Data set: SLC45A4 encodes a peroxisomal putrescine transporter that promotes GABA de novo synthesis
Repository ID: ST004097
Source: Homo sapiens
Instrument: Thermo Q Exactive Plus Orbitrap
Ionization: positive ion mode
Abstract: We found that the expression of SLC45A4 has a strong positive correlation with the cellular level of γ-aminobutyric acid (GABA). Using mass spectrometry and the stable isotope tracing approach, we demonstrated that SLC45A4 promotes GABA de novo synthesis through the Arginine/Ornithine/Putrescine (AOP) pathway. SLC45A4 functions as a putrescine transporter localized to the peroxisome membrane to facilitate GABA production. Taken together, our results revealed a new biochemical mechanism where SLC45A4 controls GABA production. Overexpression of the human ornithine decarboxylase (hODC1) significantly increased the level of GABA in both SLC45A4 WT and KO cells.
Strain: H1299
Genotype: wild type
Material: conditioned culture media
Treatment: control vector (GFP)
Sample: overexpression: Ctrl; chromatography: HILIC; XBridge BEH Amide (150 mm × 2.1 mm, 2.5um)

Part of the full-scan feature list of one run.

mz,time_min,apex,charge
400.255,1.84,6.5e4,-
476.871,1.84,5.6e4,-
336.311,1.84,5.2e4,-
292.056,1.84,5.2e4,-
550.629,1.84,4.7e4,-
610.931,1.84,2.3e5,1
591.938,1.84,2.1e5,-
657.945,1.84,1.9e5,-
617.887,1.84,1.7e5,-
586.932,1.84,1.3e5,-
529.922,1.84,1.2e5,-
685.849,1.84,8.4e4,-
386.094,1.84,5.4e4,-
568.921,1.84,5.0e4,-
302.197,1.84,4.7e4,-
214.988,1.85,2.4e5,-
668.823,1.85,1.3e5,-
619.932,1.85,1.2e5,-
591.888,1.85,1.2e5,-
593.905,1.85,1.2e5,-
523.863,1.85,7.9e4,-
360.363,1.85,6.7e4,-
476.863,1.85,6.6e4,-
599.891,1.85,5.5e4,-
402.211,1.85,5.3e4,-
580.885,1.85,5.0e4,-
338.108,1.85,4.9e4,-
577.873,1.85,2.6e5,-
586.964,1.85,2.6e5,-
533.888,1.85,2.3e5,-
616.917,1.85,1.7e5,-
596.916,1.85,1.6e5,-
600.922,1.85,1.3e5,-
509.885,1.85,1.2e5,-
256.014,1.85,1.2e5,-
564.890,1.85,1.1e5,-
105.034,1.85,1.1e5,-
493.874,1.85,1.0e5,-
510.902,1.85,9.6e4,-
553.896,1.85,9.1e4,-
350.327,1.85,8.7e4,-
304.903,1.85,8.2e4,-
345.931,1.85,7.4e4,-
120.056,1.85,6.2e4,-
293.196,1.85,5.7e4,-
526.912,1.85,5.5e4,-
435.846,1.85,5.4e4,-
332.331,1.86,2.2e5,-
344.158,1.86,1.3e5,-
583.896,1.86,1.0e5,-
157.050,1.86,1.0e5,-
270.074,1.86,8.3e4,-
810.162,1.86,7.9e4,-
583.932,1.86,6.7e4,-
268.212,1.86,6.4e4,-
631.965,1.86,6.2e4,-
388.212,1.86,6.1e4,-
205.994,1.86,6.0e4,-
526.432,1.86,5.0e4,-
322.259,1.86,4.8e4,-
372.320,1.86,4.7e4,-
385.091,1.86,2.4e5,-
315.123,1.86,2.0e5,-
482.406,1.86,7.3e4,-
295.158,1.86,6.0e4,-
324.275,1.86,5.8e4,-
399.178,1.86,5.7e4,-
368.265,1.86,5.5e4,-
312.165,1.86,5.5e4,-
403.233,1.86,4.7e4,-
119.086,1.86,4.5e4,-
307.248,1.86,4.5e4,-
249.050,1.87,2.2e5,-
304.300,1.87,1.2e5,-
326.254,1.87,1.2e5,-
243.083,1.87,7.7e4,-
242.100,1.87,6.4e4,-
380.337,1.87,5.2e4,-
227.992,1.87,4.6e4,-
299.110,1.88,1.1e5,-
301.213,1.88,7.3e4,-
291.253,1.88,5.3e4,-
452.395,1.88,4.7e4,-
163.983,1.88,4.4e4,-
337.105,1.88,2.1e5,-
284.186,1.88,8.5e4,-
185.081,1.88,8.0e4,-
408.369,1.88,5.3e4,-
207.124,1.88,5.1e4,-
393.298,1.88,5.1e4,-
402.117,1.89,1.3e5,-
278.132,1.89,8.3e4,-
164.079,1.89,7.5e4,-
267.172,1.89,5.6e4,-
366.140,1.89,5.0e4,-
117.091,1.90,8.0e4,-
82.053,1.90,7.1e4,-
275.278,1.90,6.3e4,-
232.023,1.90,9.0e4,-
213.160,1.90,4.6e4,-
